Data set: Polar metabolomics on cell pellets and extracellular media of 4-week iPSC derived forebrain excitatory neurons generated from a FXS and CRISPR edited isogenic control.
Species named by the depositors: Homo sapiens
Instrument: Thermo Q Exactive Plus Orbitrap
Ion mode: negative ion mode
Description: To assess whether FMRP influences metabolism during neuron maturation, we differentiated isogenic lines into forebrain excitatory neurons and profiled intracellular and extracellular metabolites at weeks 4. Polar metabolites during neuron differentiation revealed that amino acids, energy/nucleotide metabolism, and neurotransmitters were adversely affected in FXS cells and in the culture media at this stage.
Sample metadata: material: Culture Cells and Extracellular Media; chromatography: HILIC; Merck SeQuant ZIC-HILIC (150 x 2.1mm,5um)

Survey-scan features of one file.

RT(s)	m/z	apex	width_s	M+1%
752	265.057	1.8e5	20	-
752	294.179	1.4e5	86	13
752	353.179	7.7e4	12	-
753	331.184	8.5e4	15	34
754	185.090	3.5e5	23	-
754	151.117	1.5e5	17	-
754	291.055	1.3e5	22	11
755	319.064	5.2e5	19	9
755	237.124	4.2e5	203	15
755	121.040	2.2e5	10	-
755	146.094	8.8e4	16	-
757	283.074	7.6e4	25	20
758	243.081	1.4e5	26	-
765	74.023	3.4e5	26	-
765	75.007	3.1e5	19	-
765	121.040	2.3e5	12	-
765	91.029	2.0e5	22	-
767	115.075	4.9e5	16	-
767	126.055	1.9e5	74	-
768	76.969	6.8e5	32	-
768	195.905	2.1e5	17	-
768	117.928	1.6e5	19	-
768	114.933	8.1e4	17	-
770	272.884	1.2e5	19	-
770	155.946	8.2e4	148	-
774	94.992	2.1e5	94	-
775	128.034	4.6e5	16	6
778	341.192	1.5e5	16	15
780	235.079	2.9e5	29	-
780	121.040	2.2e5	9	-
780	174.954	1.6e5	202	-
781	96.976	2.6e5	155	-
781	91.029	1.7e5	14	-
781	301.051	1.4e5	32	13
783	115.075	4.9e5	10	-
783	178.059	3.4e5	25	8
783	74.023	3.3e5	7	-
783	75.007	2.9e5	19	-
783	391.180	1.7e5	17	14
783	213.084	1.2e5	25	-
783	132.085	1.1e5	20	-
784	347.216	1.4e5	13	11
784	293.063	1.2e5	23	-
784	391.168	7.7e4	14	-
786	156.077	2.1e5	19	-
786	263.125	1.4e5	29	-
786	174.101	1.4e5	20	-
786	258.082	1.3e5	19	-
786	521.328	8.1e4	12	23
787	154.946	6.6e5	104	-
787	80.964	3.2e5	12	-
787	179.124	1.9e5	20	-
787	104.034	8.6e4	88	-
788	101.023	2.9e5	32	-
790	173.957	2.3e5	228	-
791	253.077	1.2e5	31	-
794	121.028	3.8e5	48	-
794	129.055	3.3e5	49	-
794	91.029	1.7e5	10	-
796	94.992	2.4e5	10	-
799	106.040	4.7e5	6	-
799	83.024	3.6e5	7	-
799	128.034	3.4e5	9	-
800	115.075	5.1e5	6	-
800	107.035	3.3e5	6	-
800	91.021	2.9e5	12	-
800	136.051	8.4e4	19	-
803	88.039	2.6e5	16	-
804	83.024	2.9e5	9	-
804	112.936	8.1e4	12	-
806	166.053	3.6e5	6	-
806	112.039	1.4e5	10	-
807	91.021	2.8e5	7	-
810	115.075	4.5e5	6	-
810	78.958	1.3e5	12	-
812	80.964	2.9e5	9	-
812	100.984	2.2e5	196	-
815	74.992	2.4e5	107	-
816	115.075	4.7e5	6	-
819	166.053	3.9e5	9	-
819	80.964	2.8e5	7	-
820	115.075	4.7e5	6	-
820	91.021	3.0e5	10	-
825	83.024	3.0e5	7	-
825	93.000	8.1e4	264	-
826	115.039	2.4e5	12	-
828	88.039	2.6e5	15	-
829	96.976	1.9e5	12	-
829	91.029	1.4e5	6	-
832	109.040	3.5e5	17	5
832	106.040	2.8e5	6	-
832	91.021	2.8e5	7	-
832	75.007	2.8e5	12	-
833	76.969	5.7e5	16	-
833	115.075	5.0e5	9	-
835	166.053	4.3e5	6	-
835	101.023	3.0e5	13	-
835	83.024	2.9e5	6	-
835	80.964	2.8e5	9	-
836	94.992	2.9e5	42	-
